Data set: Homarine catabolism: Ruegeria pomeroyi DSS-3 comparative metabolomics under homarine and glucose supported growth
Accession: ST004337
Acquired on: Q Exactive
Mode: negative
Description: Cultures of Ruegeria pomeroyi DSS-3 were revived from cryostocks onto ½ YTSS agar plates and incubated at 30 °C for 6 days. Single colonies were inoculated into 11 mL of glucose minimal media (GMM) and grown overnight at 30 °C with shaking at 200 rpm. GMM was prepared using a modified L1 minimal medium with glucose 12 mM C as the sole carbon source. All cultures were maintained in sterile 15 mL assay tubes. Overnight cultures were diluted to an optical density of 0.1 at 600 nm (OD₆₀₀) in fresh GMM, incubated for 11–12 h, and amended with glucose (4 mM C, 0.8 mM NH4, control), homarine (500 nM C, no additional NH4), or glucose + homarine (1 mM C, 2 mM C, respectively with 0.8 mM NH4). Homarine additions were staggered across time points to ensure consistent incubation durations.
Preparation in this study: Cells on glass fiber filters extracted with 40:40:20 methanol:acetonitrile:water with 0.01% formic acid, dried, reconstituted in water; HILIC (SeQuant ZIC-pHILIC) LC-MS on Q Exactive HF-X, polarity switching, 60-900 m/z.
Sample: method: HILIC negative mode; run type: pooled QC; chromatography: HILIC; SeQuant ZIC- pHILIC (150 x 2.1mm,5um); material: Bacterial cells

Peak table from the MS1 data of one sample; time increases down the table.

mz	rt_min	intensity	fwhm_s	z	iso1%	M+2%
68.013	14.11	3.2e5	2	-	-	-
96.712	14.11	3.1e5	1	-	-	-
148.050	14.11	2.5e5	3	-	-	-
136.050	14.11	2.4e5	3	-	-	-
95.024	14.11	2.3e5	2	-	-	-
176.997	14.11	2.0e5	1	-	-	-
105.044	14.11	1.2e5	1	-	-	-
611.144	14.11	9.8e4	2	-	-	-
100.959	14.12	1.6e5	8	-	-	-
101.023	14.12	1.5e5	11	-	-	-
390.862	14.12	9.5e4	2	-	-	-
197.885	14.12	2.3e5	17	-	-	-
195.931	14.12	1.4e5	11	-	-	-
198.918	14.12	1.1e5	8	-	-	-
98.965	14.12	1.2e5	6	-	-	-
61.998	14.12	9.0e4	1	-	-	-
157.122	14.14	1.1e5	6	-	-	-
91.021	14.14	1.1e5	31	-	-	-
143.107	14.14	1.1e5	13	-	-	-
73.028	14.15	1.4e5	11	-	-	-
95.951	14.15	1.3e5	8	-	-	-
87.044	14.15	1.2e5	14	-	-	-
448.915	14.15	1.1e5	5	-	-	-
277.842	14.15	7.8e4	8	-	-	-
232.874	14.15	8.6e4	2	-	-	-
96.941	14.15	3.5e5	10	-	-	-
96.712	14.16	1.6e5	3	-	-	-
112.984	14.16	2.6e5	14	-	-	-
88.003	14.16	2.2e5	13	-	-	-
180.882	14.16	8.3e4	6	-	-	-
121.028	14.17	7.6e4	6	-	-	-
159.067	14.17	1.3e5	3	-	-	-
87.007	14.17	9.0e4	3	-	-	-
248.973	14.17	8.2e4	4	-	-	-
61.016	14.18	3.8e5	3	-	-	-
198.927	14.18	8.6e4	5	-	-	-
131.035	14.18	2.1e5	2	-	-	-
134.035	14.18	1.9e5	1	-	-	-
118.040	14.18	1.7e5	3	-	-	-
120.055	14.18	1.7e5	2	-	-	-
163.062	14.18	1.5e5	3	-	-	-
121.051	14.18	1.4e5	2	-	-	-
157.051	14.18	1.3e5	2	-	-	-
122.035	14.18	1.1e5	6	-	-	-
176.997	14.18	1.1e5	2	-	-	-
95.024	14.18	9.7e4	5	-	-	-
194.783	14.18	8.0e4	1	-	-	-
136.050	14.19	1.2e5	4	-	-	-
152.917	14.19	9.8e4	1	-	-	-
81.952	14.19	6.0e4	4	-	-	-
117.018	14.19	1.5e5	16	-	-	-
88.039	14.19	6.7e4	6	-	-	-
97.010	14.20	4.0e5	1	-	-	-
96.909	14.20	3.8e5	1	-	-	-
251.867	14.20	1.7e5	13	-	-	-
248.973	14.20	6.1e4	7	-	-	-
61.017	14.20	2.9e5	1	-	-	-
150.066	14.20	9.0e4	2	-	-	-
138.066	14.20	6.9e4	4	-	-	-
68.013	14.21	2.1e5	2	-	-	-
66.008	14.21	1.3e5	3	-	-	-
110.035	14.21	1.0e5	4	-	-	-
124.050	14.21	9.9e4	3	-	-	-
99.019	14.21	8.6e4	13	-	-	-
134.915	14.21	7.9e4	7	-	-	-
100.959	14.21	7.7e4	3	-	-	-
171.910	14.21	2.6e5	12	-	-	-
92.024	14.21	1.8e5	5	-	-	-
123.901	14.21	6.5e4	3	-	-	-
256.236	14.21	6.0e4	6	-	-	-
128.034	14.21	2.0e5	16	-	-	-
61.001	14.22	2.3e5	2	-	-	-
213.073	14.22	9.9e4	2	-	-	-
111.055	14.22	8.6e4	4	-	-	-
97.039	14.22	6.8e4	3	-	-	-
121.043	14.23	2.3e5	8	-	-	-
154.965	14.23	1.4e5	9	-	-	-
171.067	14.23	1.2e5	3	-	-	-
65.997	14.23	1.0e5	3	-	-	-
205.159	14.23	9.3e4	10	-	-	-
194.890	14.23	1.0e5	5	-	-	-
611.144	14.23	7.2e4	3	-	-	-
84.008	14.23	6.2e4	6	-	-	-
61.998	14.24	7.3e4	4	-	-	-
198.880	14.24	6.6e4	4	-	-	-
97.964	14.25	1.4e5	1	-	-	-
61.017	14.28	1.5e5	3	-	-	-
61.001	14.28	1.1e5	1	-	-	-
66.008	14.31	1.0e5	1	-	-	-
61.016	14.32	8.5e4	2	-	-	-
100.932	14.32	6.1e4	6	-	-	-
409.001	14.32	6.8e4	6	-	-	-
115.919	14.33	1.1e5	10	-	-	-
192.022	14.33	7.1e4	6	1	21	-
294.831	14.33	2.4e5	5	1	34	-
336.859	14.33	6.6e4	9	-	-	-
143.915	14.34	3.2e5	19	-	-	-
216.853	14.34	2.4e5	5	-	-	-
252.914	14.35	1.1e5	5	-	-	-
270.925	14.35	1.2e5	6	-	-	-
